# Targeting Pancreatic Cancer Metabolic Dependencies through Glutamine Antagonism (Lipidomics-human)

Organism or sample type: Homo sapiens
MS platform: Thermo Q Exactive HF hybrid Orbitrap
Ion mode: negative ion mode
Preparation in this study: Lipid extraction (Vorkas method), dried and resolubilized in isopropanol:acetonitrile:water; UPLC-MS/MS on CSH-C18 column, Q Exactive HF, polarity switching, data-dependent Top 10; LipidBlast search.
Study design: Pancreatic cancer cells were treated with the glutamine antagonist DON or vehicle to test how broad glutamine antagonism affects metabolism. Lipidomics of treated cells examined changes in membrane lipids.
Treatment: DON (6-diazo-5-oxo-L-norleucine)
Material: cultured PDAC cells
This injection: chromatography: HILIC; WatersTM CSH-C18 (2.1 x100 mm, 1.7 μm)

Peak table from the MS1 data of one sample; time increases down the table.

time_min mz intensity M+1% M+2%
10.37 77.781 2.4e4 - -
10.37 77.775 2.4e4 - -
10.37 135.863 2.1e4 - -
10.37 82.966 2.1e4 - -
10.39 153.867 8.6e4 - -
10.39 121.518 8.5e4 - -
10.39 121.497 7.3e4 - -
10.39 77.747 7.0e4 - -
10.39 106.040 6.2e4 - -
10.39 77.781 5.1e4 - -
10.39 150.869 4.3e4 - -
10.39 114.935 3.7e4 - -
10.39 77.749 2.7e4 - -
10.39 121.508 2.4e4 - -
10.39 77.758 2.3e4 - -
10.39 226.882 2.1e4 - -
10.39 77.764 2.1e4 - -
10.42 68.995 2.9e4 - -
10.42 156.864 2.5e4 - -
10.42 174.908 2.4e4 - -
10.44 121.475 7.5e4 - -
10.44 155.865 5.1e4 - -
10.44 157.122 3.5e4 - -
10.44 77.735 3.2e4 - -
10.44 140.964 2.8e4 - -
10.44 218.778 2.2e4 - -
10.44 170.304 2.0e4 - -
10.46 190.917 4.1e4 - -
10.46 121.541 3.7e4 - -
10.46 134.959 3.0e4 - -
10.46 255.821 2.9e4 - -
10.46 180.957 2.7e4 - -
10.46 121.477 2.6e4 - -
10.46 206.951 2.0e4 - -
10.48 94.963 8.4e4 - -
10.48 121.473 7.3e4 - -
10.48 96.976 6.7e4 - -
10.48 148.960 6.3e4 18 14
10.48 77.768 5.8e4 - -
10.48 121.495 5.4e4 - -
10.48 90.955 4.3e4 - -
10.48 82.939 2.4e4 - -
10.51 114.936 3.9e4 - -
10.51 257.818 2.7e4 - -
10.51 132.983 2.5e4 - -
10.51 262.906 2.0e4 - -
10.51 214.933 1.9e4 - -
10.53 168.797 1.3e5 - -
10.53 156.942 1.2e5 - -
10.53 152.865 5.4e4 - -
10.53 256.889 3.1e4 - -
10.53 140.965 3.1e4 - -
10.53 222.929 2.4e4 - -
10.53 127.896 2.2e4 - -
10.55 164.938 3.9e4 - -
10.55 152.866 3.7e4 - -
10.55 188.953 2.6e4 - -
10.55 137.104 2.4e4 - -
10.57 148.961 6.1e4 18 -
10.57 154.946 5.6e4 - -
10.57 190.918 2.8e4 - -
10.57 119.942 2.7e4 - -
10.57 150.937 2.7e4 - -
10.59 197.851 1.1e5 - -
10.59 168.876 1.0e5 - -
10.59 195.854 8.3e4 - -
10.59 222.914 4.4e4 - -
10.59 199.848 3.8e4 - -
10.59 76.990 3.7e4 - -
10.59 164.939 3.6e4 - -
10.59 117.927 3.3e4 - -
10.62 107.035 4.8e4 - -
10.62 199.849 4.7e4 - -
10.62 90.955 4.3e4 - -
10.62 125.898 3.7e4 - -
10.62 201.847 1.9e4 - -
10.64 156.942 9.5e4 - -
10.64 90.986 4.6e4 - -
10.64 114.936 4.6e4 - -
10.64 117.927 3.7e4 - -
10.64 77.747 3.7e4 - -
10.64 195.905 3.1e4 - -
10.64 114.055 2.8e4 - -
10.66 94.996 8.0e4 - -
10.66 154.946 6.5e4 - -
10.66 282.064 6.0e4 - -
10.66 141.003 3.2e4 - -
10.66 94.991 2.3e4 - -
10.68 125.899 1.2e5 - -
10.68 116.933 4.4e4 - -
10.68 214.976 4.1e4 - -
10.68 215.090 3.6e4 - -
10.68 391.091 2.8e4 - -
10.68 78.958 2.4e4 - -
10.68 118.932 2.4e4 - -
10.68 176.008 2.4e4 - -
10.71 257.909 9.1e4 - -
10.71 214.974 4.9e4 - -
10.71 75.993 3.0e4 - -
10.74 119.033 2.6e4 - -
10.74 181.027 2.4e4 - -
10.74 77.782 2.2e4 - -
10.76 217.937 5.4e4 - -
10.76 121.519 4.2e4 - -
10.76 216.018 3.9e4 - -
10.76 200.040 2.7e4 - -
10.76 200.053 1.9e4 - -
10.79 215.940 6.2e4 - -
10.79 100.932 2.9e4 - -
10.79 77.771 2.7e4 - -
10.81 78.958 1.2e5 - -
10.81 158.030 9.9e4 9 14
10.81 203.028 5.9e4 - -
10.81 77.747 3.9e4 - -
10.81 264.100 3.4e4 - -
10.81 77.770 2.9e4 - -
10.81 192.987 2.4e4 - -
10.81 158.042 1.9e4 - -
10.83 334.998 1.1e5 - -
10.83 121.475 5.6e4 - -
10.83 275.055 5.6e4 - -
10.83 226.047 3.1e4 - -
10.83 114.935 3.1e4 - -
10.83 74.012 2.5e4 - -
10.83 121.541 2.4e4 - -
10.83 239.076 2.0e4 - -
10.86 292.015 1.2e5 - -
10.86 336.995 1.1e5 9 56
10.86 303.124 1.0e5 - -
10.86 305.102 4.4e4 - -
10.86 375.152 3.3e4 - -
10.86 77.027 2.8e4 - -
10.86 299.021 2.7e4 - -
10.86 418.079 2.7e4 - -
10.86 172.008 2.6e4 - -
10.86 121.453 2.5e4 - -
10.86 130.050 2.3e4 - -
10.86 158.043 2.1e4 - -
10.86 119.046 2.1e4 - -
10.89 78.958 1.1e5 - -
10.89 121.475 5.3e4 - -
10.89 121.520 4.8e4 - -
10.89 242.079 4.8e4 - -
10.89 77.769 4.4e4 - -
10.89 114.936 4.3e4 - -
10.89 139.983 3.9e4 - -
10.89 121.052 3.9e4 - -
10.89 77.747 3.6e4 - -
10.89 298.020 3.6e4 - -
10.89 77.780 3.3e4 - -
10.89 271.101 3.1e4 - -
10.89 297.037 2.3e4 - -
10.89 77.735 2.2e4 - -
10.89 123.035 2.0e4 - -
10.89 169.097 1.9e4 - -
10.91 232.924 1.1e5 - -
10.91 94.962 8.8e4 - -
10.91 164.979 7.5e4 - -
10.91 99.924 5.6e4 - -
10.91 121.004 3.9e4 - -
10.91 261.978 3.2e4 - -
10.91 77.736 2.7e4 - -
10.91 218.066 2.6e4 - -
10.91 74.012 2.4e4 - -
10.91 219.936 2.2e4 - -
10.91 146.965 2.0e4 - -
10.91 121.542 1.9e4 - -
10.94 241.011 3.3e4 - -
10.94 298.208 2.5e4 - -
10.96 130.061 7.8e4 - -
10.96 121.519 3.3e4 - -
10.96 77.736 2.2e4 - -
10.96 562.033 1.9e4 - -
10.96 328.124 1.9e4 - -
10.98 121.498 2.8e4 - -
10.98 231.098 2.2e4 - -
10.98 77.781 2.1e4 - -
11.01 164.981 7.4e4 - -
11.01 112.984 5.1e4 - -
11.01 121.005 4.0e4 - -
11.01 76.981 2.2e4 - -
11.01 131.045 2.0e4 - -
11.03 88.025 3.8e4 - -
11.03 76.957 2.0e4 - -
11.03 200.041 1.9e4 - -
11.05 96.976 7.1e4 - -
11.05 170.833 3.1e4 - -
11.07 156.942 4.2e4 - -
11.09 170.996 2.6e4 - -
11.11 125.898 1.2e5 - -
11.11 94.996 7.6e4 - -
11.11 118.073 6.3e4 - -
11.11 85.998 3.0e4 - -
11.16 95.012 4.3e4 - -
11.16 119.034 4.0e4 - -
11.16 121.519 3.2e4 - -
11.16 87.007 2.6e4 - -
11.16 359.119 2.6e4 - -
11.16 77.747 2.5e4 - -
11.16 268.103 2.2e4 - -
